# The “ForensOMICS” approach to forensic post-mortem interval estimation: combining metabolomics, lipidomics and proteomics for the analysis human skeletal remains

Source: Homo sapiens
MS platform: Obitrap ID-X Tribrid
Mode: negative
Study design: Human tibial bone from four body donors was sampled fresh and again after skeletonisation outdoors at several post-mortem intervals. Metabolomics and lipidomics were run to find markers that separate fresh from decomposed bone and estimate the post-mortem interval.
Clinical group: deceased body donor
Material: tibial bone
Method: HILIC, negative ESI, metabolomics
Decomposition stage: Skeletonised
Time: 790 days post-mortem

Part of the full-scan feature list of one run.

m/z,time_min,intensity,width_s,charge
957.646,11.51,4.5e4,38,-
831.653,11.51,4.4e4,3,-
856.560,11.51,4.1e4,41,-
1051.798,11.51,3.6e4,22,1
1046.701,11.51,3.4e4,48,-
899.629,11.51,2.9e4,16,1
815.674,11.52,4.4e4,5,1
833.564,11.52,2.6e4,14,-
1069.728,11.52,2.5e4,20,-
971.640,11.52,2.3e4,13,-
482.331,11.54,9.9e4,114,-
855.558,11.54,5.7e4,72,-
618.845,11.54,2.7e4,77,-
991.637,11.55,3.7e4,30,-
989.698,11.55,2.7e4,24,-
751.408,11.58,2.3e4,4,-
1036.672,11.59,3.0e4,37,-
825.621,11.61,2.8e4,56,-
786.708,11.61,2.7e4,6,-
933.573,11.61,2.4e4,20,-
411.285,11.61,2.3e4,77,-
752.711,11.62,3.6e4,4,1
993.636,11.62,3.0e4,39,-
742.682,11.62,2.9e4,5,-
704.808,11.63,4.1e4,32,-
917.674,11.63,3.3e4,20,-
796.736,11.64,2.6e4,7,1
841.538,11.65,2.5e4,9,-
1034.675,11.66,3.7e4,71,1
760.615,11.66,2.9e4,40,-
829.585,11.66,2.7e4,50,-
1070.728,11.66,2.7e4,7,-
992.638,11.67,3.1e4,12,-
727.387,11.69,2.7e4,34,-
800.592,11.69,2.5e4,58,-
971.640,11.70,2.5e4,12,-
1094.845,11.70,2.3e4,27,-
484.328,11.71,4.5e4,75,-
1029.810,11.71,4.4e4,5,1
947.648,11.72,4.6e4,13,-
1092.846,11.72,3.9e4,50,-
721.410,11.72,2.6e4,49,-
853.605,11.73,3.1e4,29,-
958.644,11.73,2.3e4,6,-
981.760,11.74,2.4e4,16,-
729.580,11.75,3.9e4,5,1
915.871,11.76,3.5e4,7,-
832.762,11.81,2.7e4,11,-
733.581,11.82,2.5e4,27,-
896.581,11.82,3.7e4,4,1
599.327,11.82,2.3e4,41,-
377.300,11.87,3.2e4,40,-
727.387,11.87,3.0e4,13,-
765.627,11.87,2.6e4,4,-
550.857,11.87,2.5e4,50,-
637.322,11.87,2.4e4,24,-
780.823,11.88,6.1e4,115,-
607.324,11.90,2.4e4,63,-
395.264,11.91,3.1e4,44,-
536.197,11.91,2.4e4,37,-
840.781,11.92,2.4e4,16,-
834.768,11.92,2.4e4,77,-
1007.822,11.93,2.5e4,5,1
981.809,11.93,2.3e4,7,-
782.829,11.95,2.5e4,6,-
1150.878,11.95,2.5e4,12,-
722.406,11.95,2.2e4,30,-
834.654,11.96,9.2e4,85,1
997.683,11.96,5.3e4,34,-
895.579,11.96,4.0e4,73,-
999.687,11.96,2.8e4,29,-
905.601,11.96,2.5e4,11,-
1088.747,11.97,2.6e4,10,-
608.319,11.97,2.5e4,91,-
854.827,11.98,2.5e4,26,-
839.613,11.99,2.8e4,20,-
592.836,12.00,2.7e4,27,-
648.851,12.00,2.4e4,22,-
1069.876,12.04,2.6e4,7,-
618.351,12.04,2.3e4,14,-
828.752,12.05,2.2e4,26,-
696.858,12.05,2.2e4,5,-
850.633,12.07,2.7e4,20,-
1028.686,12.08,2.7e4,22,-
770.714,12.10,2.5e4,4,-
827.583,12.11,1.1e5,30,-
411.268,12.11,6.0e4,138,-
904.602,12.11,4.9e4,27,-
848.669,12.11,4.9e4,74,-
958.716,12.11,3.3e4,24,-
1109.854,12.11,2.8e4,26,-
781.746,12.11,2.6e4,2,-
826.586,12.11,1.1e5,103,-
780.742,12.11,2.9e4,6,-
1091.844,12.14,6.0e4,19,-
905.691,12.14,2.6e4,20,-
494.151,12.14,2.3e4,5,-
938.699,12.15,2.9e4,15,-
948.649,12.15,2.4e4,6,-
1079.837,12.15,2.3e4,16,-
1049.797,12.17,4.4e4,27,1
1110.857,12.17,2.3e4,30,-
522.835,12.17,2.2e4,6,-
700.794,12.18,3.7e4,39,-
1145.987,12.18,2.3e4,5,1
1100.984,12.18,2.5e4,5,-
998.686,12.19,4.7e4,75,-
981.810,12.19,2.3e4,9,-
458.861,12.20,4.1e4,34,-
466.301,12.20,3.7e4,23,-
828.585,12.21,5.9e4,28,-
1093.844,12.22,4.8e4,20,-
940.628,12.22,3.4e4,28,-
634.888,12.22,2.3e4,11,-
854.826,12.22,2.3e4,4,-
1008.829,12.23,2.4e4,3,-
987.693,12.25,7.1e4,21,-
980.760,12.25,5.8e4,30,-
1094.845,12.25,2.9e4,30,-
1092.846,12.26,4.8e4,27,-
916.669,12.26,4.3e4,26,-
1086.745,12.26,4.2e4,27,-
992.639,12.26,4.0e4,9,-
913.678,12.26,4.0e4,17,-
1007.822,12.26,3.5e4,7,-
1077.719,12.26,2.7e4,8,-
720.781,12.26,2.5e4,15,-
622.777,12.26,2.4e4,41,-
798.424,12.26,2.3e4,25,-
903.599,12.27,6.8e4,28,-
651.368,12.27,2.6e4,12,-
905.602,12.27,2.4e4,15,-
1193.924,12.27,2.3e4,7,-
852.603,12.28,4.7e4,30,-
799.594,12.28,2.9e4,4,-
1125.997,12.28,2.3e4,12,-
626.792,12.29,3.5e4,7,-
927.597,12.29,2.8e4,21,-
409.289,12.31,5.3e4,95,-
989.696,12.31,3.5e4,27,-
1126.999,12.31,2.3e4,7,-
838.781,12.35,3.4e4,40,-
660.823,12.36,2.5e4,27,-
906.768,12.36,2.3e4,20,-
840.783,12.36,2.2e4,13,-
637.322,12.44,2.2e4,30,-
939.627,12.45,6.4e4,67,-
1121.877,12.47,4.2e4,10,1
760.765,12.47,3.5e4,6,-
938.628,12.49,1.1e5,82,-
847.667,12.49,7.9e4,19,-
1052.872,12.49,3.6e4,5,-
1070.730,12.49,2.7e4,31,-
599.327,12.49,2.3e4,11,-
527.288,12.49,2.3e4,17,-
359.261,12.49,3.3e4,20,-
666.839,12.49,2.9e4,3,-
906.694,12.49,2.9e4,12,-
762.765,12.49,2.5e4,55,-
844.798,12.50,2.9e4,23,-
1116.876,12.50,2.7e4,6,1
1027.686,12.51,3.3e4,50,-
849.628,12.53,3.6e4,11,-
751.407,12.53,2.8e4,10,1
881.662,12.54,8.2e4,80,-
441.279,12.54,4.2e4,25,-
473.253,12.54,3.3e4,22,-
709.361,12.54,3.1e4,17,1
992.639,12.54,2.6e4,22,-
722.406,12.54,2.6e4,15,-
982.676,12.54,2.3e4,100,-
897.655,12.54,2.3e4,16,-
873.608,12.55,8.7e4,22,-
413.266,12.55,2.7e4,10,-
891.676,12.55,2.7e4,14,-
714.841,12.56,3.9e4,32,-
894.650,12.58,1.1e5,22,-
1174.017,12.58,1.1e5,6,1
987.693,12.58,8.0e4,19,-
936.696,12.58,6.2e4,20,-
1006.798,12.58,3.0e4,84,1
644.380,12.58,2.5e4,21,-
833.564,12.58,2.3e4,4,-
980.760,12.59,5.0e4,22,-
916.670,12.59,4.8e4,20,-
1195.999,12.59,3.7e4,7,1
1110.857,12.59,3.3e4,13,-
772.795,12.59,2.9e4,69,-
1067.808,12.59,2.4e4,9,-
411.192,12.59,2.3e4,22,-
1101.995,12.61,2.7e4,4,-
1148.001,12.62,2.3e4,4,-
1028.686,12.63,2.9e4,39,-
1052.798,12.63,2.5e4,18,-
927.597,12.63,2.2e4,20,-
1093.845,12.64,5.0e4,20,-
947.648,12.64,4.9e4,20,-
1078.837,12.64,3.7e4,21,-
1102.997,12.64,2.4e4,5,-
1049.797,12.65,4.9e4,20,-
